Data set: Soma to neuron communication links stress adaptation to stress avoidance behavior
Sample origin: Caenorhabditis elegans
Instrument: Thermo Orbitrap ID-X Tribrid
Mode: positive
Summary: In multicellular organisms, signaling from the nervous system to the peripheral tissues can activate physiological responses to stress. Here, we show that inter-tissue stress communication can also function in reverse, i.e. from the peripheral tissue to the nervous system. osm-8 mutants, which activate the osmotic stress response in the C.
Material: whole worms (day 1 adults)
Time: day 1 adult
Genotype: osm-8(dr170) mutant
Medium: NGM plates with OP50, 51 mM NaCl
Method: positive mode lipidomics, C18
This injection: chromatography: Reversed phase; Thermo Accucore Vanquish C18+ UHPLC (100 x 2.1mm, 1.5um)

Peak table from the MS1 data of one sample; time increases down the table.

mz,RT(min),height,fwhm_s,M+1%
722.6291,19.06,6.9e5,6,-
638.6443,19.06,5.4e5,6,-
750.6604,19.06,3.0e5,6,-
609.5815,19.06,3.0e5,6,-
1018.7827,19.06,2.9e5,14,69
825.6867,19.06,2.4e5,6,72
762.6604,19.08,6.4e5,6,50
739.5845,19.08,2.3e5,6,-
761.6480,19.08,1.4e5,24,-
996.7984,19.08,1.3e5,6,-
775.6558,19.08,1.2e5,8,-
696.6134,19.11,4.6e5,8,51
798.6606,19.11,2.4e5,8,55
724.6453,19.11,2.2e5,6,-
1013.8254,19.11,2.0e5,8,-
784.6443,19.11,1.3e5,6,-
662.6443,19.13,5.0e5,6,-
702.6368,19.13,3.9e5,8,-
642.6030,19.13,3.0e5,8,-
647.5584,19.13,1.9e5,8,-
812.6547,19.16,4.7e5,6,63
650.6444,19.16,3.4e5,6,40
596.5974,19.16,2.2e5,8,40
712.6811,19.18,4.4e5,6,-
682.6341,19.21,4.1e5,5,-
626.6081,19.21,3.7e5,6,-
760.6447,19.21,2.4e5,17,-
856.6787,19.21,1.3e5,6,-
994.7828,19.21,1.2e5,14,55
722.6291,19.24,6.8e5,9,-
750.6608,19.24,3.6e5,6,55
727.5845,19.24,1.0e5,14,52
862.6914,19.24,9.8e4,15,-
956.7677,19.26,1.3e5,6,-
938.7225,19.29,2.8e5,8,61
1027.8410,19.29,1.2e5,8,-
966.7509,19.29,1.0e5,12,-
1044.7984,19.29,9.3e4,11,-
753.5997,19.31,7.0e5,6,59
789.6713,19.31,5.4e5,6,52
818.7230,19.31,3.4e5,6,-
984.7981,19.31,1.8e5,6,-
812.6761,19.31,1.3e5,9,-
714.6392,19.34,9.1e5,6,50
968.8034,19.34,2.1e5,6,-
798.6604,19.34,2.1e5,8,-
710.6291,19.34,1.9e5,11,51
852.7070,19.36,1.5e5,8,-
723.6327,19.39,3.8e5,9,-
1008.7988,19.39,2.9e5,8,61
824.6759,19.39,2.6e5,8,59
774.6604,19.41,4.8e5,17,61
900.7072,19.41,3.8e5,6,64
786.6606,19.41,3.6e5,9,54
890.7805,19.41,2.0e5,11,81
928.7382,19.41,1.7e5,5,-
779.6154,19.41,1.1e5,12,-
802.6909,19.44,2.2e5,20,-
851.6944,19.44,1.1e5,9,-
703.5393,19.44,1.0e5,41,-
850.6914,19.46,1.0e5,14,-
496.3114,19.46,9.4e4,18,-
1032.7986,19.49,5.3e5,6,65
1020.7979,19.49,1.1e5,15,60
982.7832,19.51,2.3e5,12,63
964.7389,19.51,2.3e5,8,67
726.6966,19.54,3.7e5,9,-
664.6604,19.54,2.1e5,12,-
844.6784,19.54,1.1e5,9,-
776.6763,19.56,8.2e5,6,58
812.6761,19.56,3.9e5,8,65
753.6000,19.56,2.6e5,6,-
982.8197,19.56,2.4e5,6,-
764.6762,19.59,5.2e5,17,63
914.7228,19.59,5.0e5,8,65
888.7071,19.59,3.0e5,6,68
741.6002,19.59,1.5e5,18,-
800.6760,19.62,8.3e5,8,57
690.6391,19.62,4.2e5,6,-
828.7077,19.62,3.7e5,8,-
718.6706,19.62,2.5e5,6,-
718.5381,19.62,2.3e5,6,-
1013.8614,19.62,1.9e5,6,-
956.8032,19.62,1.9e5,8,68
985.8308,19.62,1.7e5,6,-
888.7645,19.62,1.6e5,11,60
1069.9245,19.62,1.0e5,8,-
878.7798,19.62,1.0e5,44,-
968.8039,19.64,6.0e5,6,58
684.6134,19.64,2.3e5,11,41
990.7859,19.64,1.8e5,6,-
1055.9083,19.64,1.4e5,6,-
712.6451,19.64,1.0e5,11,-
996.7989,19.67,6.4e5,8,63
876.7071,19.67,2.7e5,12,76
865.7103,19.67,1.8e5,17,-
940.7388,19.69,8.7e5,6,73
676.6599,19.69,7.5e5,6,-
704.6911,19.69,4.9e5,5,-
968.7697,19.69,2.7e5,6,-
970.7821,19.69,2.7e5,8,53
858.6942,19.69,2.5e5,8,53
414.2695,19.69,2.1e5,268,-
678.6760,19.72,2.0e5,11,-
826.6917,19.74,7.5e5,9,58
846.7540,19.74,5.7e5,9,60
992.8021,19.74,1.9e5,6,-
987.8462,19.74,1.6e5,9,-
652.6238,19.74,1.1e5,8,-
994.8191,19.74,9.9e4,18,-
930.7536,19.77,4.0e5,8,70
864.7071,19.77,2.6e5,15,-
1015.8755,19.77,2.1e5,9,-
902.7804,19.77,1.5e5,14,86
1022.8141,19.77,1.3e5,14,86
893.7989,19.77,1.2e5,11,-
1010.8143,19.79,8.8e5,6,70
838.6914,19.79,5.0e5,6,59
966.7544,19.79,3.1e5,9,76
1016.8039,19.79,2.9e5,6,74
1097.9192,19.79,1.7e5,6,67
907.6780,19.79,1.3e5,8,-
744.6864,19.79,1.1e5,9,-
984.7988,19.82,5.4e5,8,73
890.7227,19.82,4.5e5,12,61
678.6392,19.82,4.0e5,8,54
724.6447,19.82,3.2e5,8,54
706.6705,19.82,2.5e5,6,-
716.6548,19.82,2.4e5,6,-
450.3576,19.82,1.4e5,224,-
1034.8130,19.82,1.2e5,8,-
702.6757,19.84,1.5e5,6,-
793.6313,19.84,1.5e5,8,-
997.8376,19.84,9.9e4,12,-
755.6155,19.87,3.7e5,6,44
821.7422,19.87,1.8e5,8,-
846.7539,19.89,8.9e5,8,60
817.7029,19.89,8.9e5,8,54
918.8118,19.92,3.4e5,9,47
890.7804,19.92,1.8e5,12,63
946.8426,19.92,1.3e5,9,-
998.8142,19.94,4.7e5,17,78
624.6285,19.94,2.7e5,12,58
892.7957,19.94,1.6e5,24,-
857.6624,19.94,1.3e5,9,-
666.6393,19.97,7.2e5,6,-
807.6467,19.97,2.3e5,9,72
819.6467,19.97,1.2e5,11,-
844.7243,19.97,1.1e5,8,-
738.6604,20.00,3.6e5,9,48
883.6778,20.00,9.7e4,8,-
1036.8280,20.00,9.6e4,14,-
733.6812,20.02,6.5e5,5,-
664.6598,20.02,5.1e5,9,56
734.7381,20.02,4.7e5,8,53
776.7485,20.02,4.4e5,5,-
692.6912,20.02,4.2e5,6,44
675.6281,20.02,4.0e5,5,-
769.6313,20.02,3.6e5,8,54
647.6336,20.02,2.3e5,8,54
690.6755,20.02,2.1e5,8,-
794.7139,20.02,1.9e5,8,-
984.8334,20.05,1.6e5,9,-
932.8273,20.05,1.6e5,23,77
970.7855,20.07,9.3e5,6,70
947.7095,20.07,3.2e5,9,-
916.7958,20.07,2.3e5,8,64
1018.8182,20.07,2.1e5,9,66
982.8189,20.07,1.9e5,8,57
906.8108,20.07,1.8e5,8,78
845.6619,20.07,1.2e5,9,-
871.6781,20.07,1.1e5,14,75
1024.8297,20.10,7.9e5,6,73
968.7702,20.10,2.1e5,11,-
1111.9348,20.10,1.8e5,8,85
944.8265,20.10,1.2e5,32,48
899.7883,20.10,1.1e5,12,-
762.7692,20.12,8.0e5,6,62
719.7021,20.12,7.2e5,6,-
661.6491,20.12,6.4e5,6,-
909.6933,20.12,2.0e5,6,67
833.6626,20.12,1.8e5,12,51
974.8130,20.12,1.3e5,17,-
897.6937,20.12,1.3e5,11,-
896.7555,20.12,1.1e5,8,-
752.6758,20.15,8.4e5,9,54
718.6705,20.15,3.7e5,8,52
999.8538,20.15,3.4e5,5,-
788.7489,20.15,1.7e5,6,-
1099.9698,20.15,1.3e5,8,-
1043.9068,20.15,1.3e5,9,-
1095.9395,20.15,1.0e5,11,-
994.8195,20.17,6.6e5,6,57
970.8191,20.17,2.1e5,11,73
859.6780,20.17,2.0e5,8,80
930.8106,20.17,2.0e5,8,70
884.7594,20.17,1.7e5,11,-
923.7097,20.17,1.6e5,8,-
935.7098,20.17,1.5e5,8,-
920.8262,20.17,1.3e5,18,-
858.7420,20.17,1.2e5,17,-
1081.9240,20.17,1.2e5,14,86
988.8324,20.17,1.2e5,11,-
832.7205,20.20,8.5e5,6,-
448.3267,20.20,1.7e5,104,-
1099.9337,20.20,1.5e5,9,60
488.3945,20.20,1.4e5,111,-
516.3529,20.20,1.1e5,46,-
472.3631,20.20,9.9e4,37,-
497.4240,20.20,9.8e4,33,-
1012.8299,20.22,5.7e5,6,65
904.7957,20.22,1.8e5,32,70
1020.8339,20.22,1.8e5,9,56
1113.9481,20.22,1.3e5,9,-
578.3899,20.22,1.3e5,20,-
922.7730,20.22,1.3e5,11,-
996.8352,20.25,9.1e5,8,82
959.7883,20.25,4.2e5,11,-
972.8017,20.25,3.6e5,11,83
821.6626,20.25,2.7e5,8,70
504.3530,20.25,2.0e5,52,-
887.7887,20.25,1.8e5,11,-
1069.9258,20.25,1.2e5,11,-
290.2689,20.25,9.3e4,38,-
982.8192,20.27,3.5e5,9,59
794.7239,20.27,1.7e5,6,-
744.6867,20.27,1.5e5,6,-
540.5348,20.27,1.1e5,46,-
949.7249,20.27,9.4e4,8,-
706.6708,20.30,9.1e5,6,46
721.6813,20.30,6.7e5,6,51
685.6100,20.30,4.2e5,6,38
734.7021,20.30,2.4e5,8,-
776.7492,20.30,1.8e5,6,-
1022.8492,20.30,1.8e5,18,-
444.3317,20.30,1.4e5,64,-
532.3479,20.30,1.4e5,84,-
289.2566,20.30,1.1e5,84,-
400.3420,20.30,1.0e5,38,-
783.6467,20.32,5.3e5,8,47
846.7336,20.32,4.3e5,6,-
885.6936,20.32,3.8e5,11,46
1008.8349,20.32,2.3e5,6,68
951.8199,20.32,2.2e5,11,-
432.3318,20.32,2.1e5,184,-
847.6784,20.32,1.9e5,11,-
1038.8455,20.32,1.6e5,8,-
919.8146,20.32,1.4e5,21,-
548.3793,20.32,1.4e5,64,-
346.2587,20.32,1.2e5,49,-
946.8425,20.32,1.2e5,14,65
984.8006,20.35,5.6e5,5,84
901.8048,20.35,4.0e5,9,-
835.6777,20.35,3.6e5,11,68
872.7590,20.35,2.8e5,9,-
911.7092,20.37,3.8e5,6,68
976.8325,20.37,3.1e5,8,-
274.2741,20.37,2.4e5,425,-
1026.8461,20.37,2.0e5,11,68
1023.8537,20.37,1.1e5,11,-
699.6258,20.40,8.6e5,6,-
797.6625,20.40,4.3e5,8,69
900.7124,20.40,2.1e5,14,-
1111.9714,20.40,1.6e5,6,105
261.1484,20.40,1.4e5,61,-
601.4713,20.40,1.1e5,52,-
1097.9561,20.43,8.0e5,6,83
863.7884,20.43,7.7e5,14,-
1083.9401,20.43,6.7e5,6,71
675.6647,20.43,6.5e5,6,55
984.8348,20.43,5.8e5,11,68
733.7208,20.43,4.3e5,11,56
795.7171,20.43,3.8e5,8,-
873.6940,20.43,3.7e5,6,52
718.7071,20.43,3.0e5,6,-
861.6940,20.43,2.3e5,12,59
659.5134,20.43,1.5e5,76,-
1071.9397,20.43,1.4e5,12,74
532.3841,20.43,1.2e5,31,-
748.7172,20.45,6.5e5,6,-
990.8482,20.45,3.9e5,9,50
925.7253,20.45,2.5e5,6,-
752.5646,20.45,1.7e5,28,-
1002.8475,20.45,1.1e5,6,-
1085.9550,20.48,7.8e5,8,61
1099.9691,20.48,5.6e5,9,87
961.8010,20.48,4.7e5,12,-
886.7777,20.48,3.6e5,21,-
746.7022,20.48,2.1e5,6,-
415.2113,20.48,1.5e5,64,-
952.8327,20.50,8.2e5,9,66
912.7916,20.50,6.7e5,8,-
809.7424,20.50,4.6e5,6,38
887.7091,20.50,4.4e5,8,69
754.6912,20.50,3.2e5,8,-
974.8173,20.50,2.9e5,6,73
851.7890,20.50,2.7e5,8,-
986.8171,20.50,2.0e5,8,-
461.3666,20.50,1.4e5,31,-
942.8104,20.50,1.1e5,18,-
732.7220,20.53,3.2e5,5,-
682.6706,20.53,3.1e5,6,-
752.7488,20.53,2.5e5,12,-
665.6444,20.53,2.0e5,6,-
1024.8664,20.53,1.6e5,9,-
486.3424,20.53,1.6e5,26,-
933.8298,20.53,1.6e5,8,-
564.3741,20.53,1.4e5,46,-
463.3096,20.53,1.2e5,44,-
408.2955,20.53,1.1e5,56,-
422.2382,20.53,1.0e5,15,-
562.3946,20.53,1.0e5,25,-
560.3790,20.53,9.8e4,29,-
965.8365,20.55,4.6e5,6,-
899.7100,20.55,2.6e5,15,-
576.3739,20.55,1.4e5,34,-
414.3212,20.55,1.2e5,24,-
932.8256,20.55,1.2e5,9,-
505.3565,20.55,9.6e4,14,-
849.6940,20.58,4.0e5,11,63
458.3475,20.58,1.1e5,56,-
492.3530,20.58,1.1e5,47,-
770.7110,20.58,9.4e4,11,-
750.5583,20.60,8.0e5,410,46
768.7071,20.60,7.4e5,6,-
394.2796,20.60,1.6e5,43,-
428.3005,20.60,1.4e5,73,-
673.5286,20.60,1.1e5,32,-
447.3145,20.60,1.0e5,38,-
647.4586,20.60,1.0e5,8,-
277.1796,20.60,9.7e4,23,-
836.7610,20.63,8.5e5,8,-
992.8635,20.63,8.5e5,11,69
837.6934,20.63,7.3e5,12,53
811.6787,20.63,5.8e5,6,58
913.7244,20.63,4.5e5,6,79
700.6271,20.63,3.1e5,6,52
875.7093,20.63,2.1e5,18,-
518.3686,20.63,1.6e5,20,-
734.7018,20.66,7.7e5,6,-
749.7131,20.66,6.9e5,6,-
941.8360,20.66,6.6e5,14,-
863.7089,20.66,4.1e5,8,62
383.3308,20.66,2.3e5,484,-
876.7126,20.66,2.2e5,12,-
1004.8644,20.66,1.9e5,6,81
506.4204,20.66,1.1e5,34,-
544.3481,20.66,1.0e5,6,-
405.2676,20.66,9.8e4,21,-
784.7289,20.68,2.6e5,8,-
672.5258,20.68,2.5e5,138,-
1012.8653,20.68,2.5e5,9,76
927.7408,20.68,2.5e5,5,-
400.2692,20.68,1.9e5,105,-
294.2063,20.68,1.8e5,58,-
976.8316,20.68,1.7e5,15,-
1018.8793,20.68,1.5e5,6,-
522.3637,20.68,1.1e5,31,-
865.8047,20.71,6.3e5,9,-
825.6943,20.71,5.7e5,6,70
706.6788,20.71,5.3e5,5,-
889.7245,20.71,3.2e5,9,68
901.7252,20.71,3.0e5,6,-
680.6560,20.71,2.6e5,5,-
799.6784,20.71,2.2e5,6,-
703.5392,20.71,1.1e5,35,-
408.3682,20.71,9.6e4,123,-
966.8477,20.73,8.4e5,12,71
748.7535,20.73,4.4e5,8,-
748.7178,20.73,4.0e5,6,-
766.5808,20.73,1.5e5,43,-
790.8010,20.76,8.9e5,6,60
804.8164,20.76,5.2e5,9,72
696.6859,20.76,2.2e5,6,-
746.5626,20.76,1.9e5,41,-
559.9485,20.76,1.4e5,37,-
994.8786,20.78,6.3e5,15,90
460.3268,20.78,2.6e5,61,-
915.7408,20.78,2.0e5,9,-
508.3479,20.78,1.4e5,44,-
585.4764,20.78,1.3e5,55,-
576.3743,20.78,9.5e4,6,-
764.5739,20.83,8.4e5,107,45
877.7242,20.83,6.2e5,6,54
992.8637,20.83,5.5e5,8,-
540.4470,20.83,4.1e5,374,-
562.3584,20.83,1.4e5,50,-
962.8164,20.86,8.2e5,8,62
1007.8824,20.86,7.1e5,8,-
1006.8787,20.86,6.5e5,8,-
1020.8947,20.86,4.2e5,8,79
867.8196,20.86,3.7e5,9,-
977.8304,20.86,2.3e5,9,-
571.4610,20.86,2.3e5,375,-
474.3424,20.86,1.9e5,70,-
436.2903,20.86,1.3e5,63,-
464.4305,20.86,9.3e4,14,-
969.8665,20.88,8.0e5,18,-
615.4872,20.88,2.6e5,86,-
404.3005,20.88,1.2e5,6,-
